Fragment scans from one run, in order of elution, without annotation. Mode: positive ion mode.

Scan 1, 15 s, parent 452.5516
85.031 | 13; 127.039 | 26; 145.049 | 28; 155.030 | 20; 158.996 | 12; 161.029 | 17; 170.033 | 15; 182.035 | 26; 189.007 | 13; 191.039 | 100; 200.045 | 100; 201.007 | 13; 209.051 | 33; 219.018 | 28; 261.028 | 37; 263.062 | 18; 272.068 | 17; 279.039 | 36; 281.071 | 42; 291.038 | 20; 321.051 | 18; 399.082 | 19

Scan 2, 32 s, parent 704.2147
127.042 | 3; 145.050 | 8; 163.061 | 9; 185.042 | 6; 191.039 | 4; 200.045 | 5; 203.053 | 6; 272.065 | 8; 281.071 | 23; 362.097 | 16; 365.106 | 100; 366.111 | 11; 441.093 | 2

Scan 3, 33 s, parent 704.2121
127.038 | 4; 145.051 | 7; 146.053 | 2; 163.059 | 13; 185.042 | 4; 191.043 | 3; 200.044 | 5; 203.052 | 9; 209.051 | 4; 272.067 | 5; 281.068 | 11; 362.098 | 17; 365.105 | 100; 366.108 | 9

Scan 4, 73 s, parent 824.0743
203.053 | 100; 204.057 | 9; 365.105 | 11; 622.020 | 5; 644.012 | 62; 645.015 | 13

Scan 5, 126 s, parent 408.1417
144.036 | 14; 153.042 | 12; 166.045 | 16; 175.052 | 8; 194.079 | 9; 195.057 | 9; 195.087 | 22; 204.059 | 15; 210.077 | 6; 217.070 | 69; 218.077 | 7; 223.066 | 14; 232.074 | 83; 233.077 | 6; 235.078 | 20; 241.076 | 100; 242.081 | 6; 255.042 | 6; 269.058 | 10; 273.046 | 8; 287.068 | 11; 320.105 | 30

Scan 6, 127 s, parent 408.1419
138.068 | 5; 144.037 | 15; 149.081 | 9; 153.042 | 9; 166.046 | 19; 175.049 | 8; 194.081 | 10; 195.086 | 19; 196.047 | 8; 204.062 | 20; 210.076 | 8; 217.070 | 95; 223.063 | 15; 232.073 | 100; 235.082 | 29; 241.077 | 92; 242.076 | 5; 269.057 | 6; 273.050 | 7; 287.070 | 8; 311.106 | 5; 320.108 | 25

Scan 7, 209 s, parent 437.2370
437.235 | 100

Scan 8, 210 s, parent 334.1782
81.071 | 5; 120.058 | 100; 122.054 | 30; 123.118 | 19; 146.073 | 8; 149.013 | 9

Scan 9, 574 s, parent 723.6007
723.486 | 1; 723.601 | 100

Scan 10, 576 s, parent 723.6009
365.106 | 1; 603.532 | 1; 723.600 | 100

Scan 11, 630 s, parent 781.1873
73.049 | 3; 149.043 | 3; 184.072 | 21; 223.064 | 5; 224.064 | 4; 225.057 | 5; 286.009 | 3; 299.059 | 7; 301.060 | 4; 343.016 | 3; 355.066 | 8; 356.072 | 4; 357.068 | 14; 358.071 | 5; 359.032 | 4; 362.027 | 4; 373.098 | 6; 374.093 | 2; 430.089 | 3; 781.187 | 100

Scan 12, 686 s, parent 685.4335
683.545 | 5; 685.434 | 100

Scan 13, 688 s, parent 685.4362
123.043 | 7; 365.104 | 6; 685.436 | 100

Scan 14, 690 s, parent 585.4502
529.386 | 4; 585.449 | 100

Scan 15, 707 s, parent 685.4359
685.436 | 100

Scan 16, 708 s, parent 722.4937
495.267 | 11; 496.272 | 4; 551.328 | 15; 552.331 | 5; 607.391 | 13; 608.396 | 7; 663.454 | 10; 664.457 | 5; 685.436 | 100; 686.439 | 25

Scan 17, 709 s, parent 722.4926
495.266 | 11; 496.270 | 4; 551.329 | 15; 552.332 | 5; 607.390 | 13; 608.395 | 6; 663.453 | 10; 664.458 | 4; 685.435 | 100; 686.439 | 24

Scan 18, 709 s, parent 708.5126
365.110 | 5; 439.200 | 8; 440.213 | 5; 495.268 | 62; 496.267 | 19; 551.329 | 85; 552.331 | 32; 553.335 | 8; 607.389 | 100; 608.396 | 40; 609.396 | 6; 663.454 | 56; 664.454 | 34; 665.451 | 7; 687.466 | 8

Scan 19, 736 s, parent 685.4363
685.436 | 100; 685.622 | 2

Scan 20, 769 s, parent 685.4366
255.133 | 2; 685.434 | 100

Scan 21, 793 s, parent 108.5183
57.938 | 100; 88.005 | 80; 90.947 | 22; 97.010 | 94; 99.947 | 27; 101.949 | 50; 102.959 | 22; 106.015 | 43

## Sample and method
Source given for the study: food fermentation metagenome
Mass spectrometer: maXis
Preparation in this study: Standard ethanol extraction; C18 reversed-phase UHPLC; Bruker maXis Impact QTOF, positive mode data-dependent MS/MS.
Sample: beverage type: soda; material: pepsi-cola made w/ real sugar; extract: ethanol; method: C18 UHPLC, positive mode, maXis Impact
Title: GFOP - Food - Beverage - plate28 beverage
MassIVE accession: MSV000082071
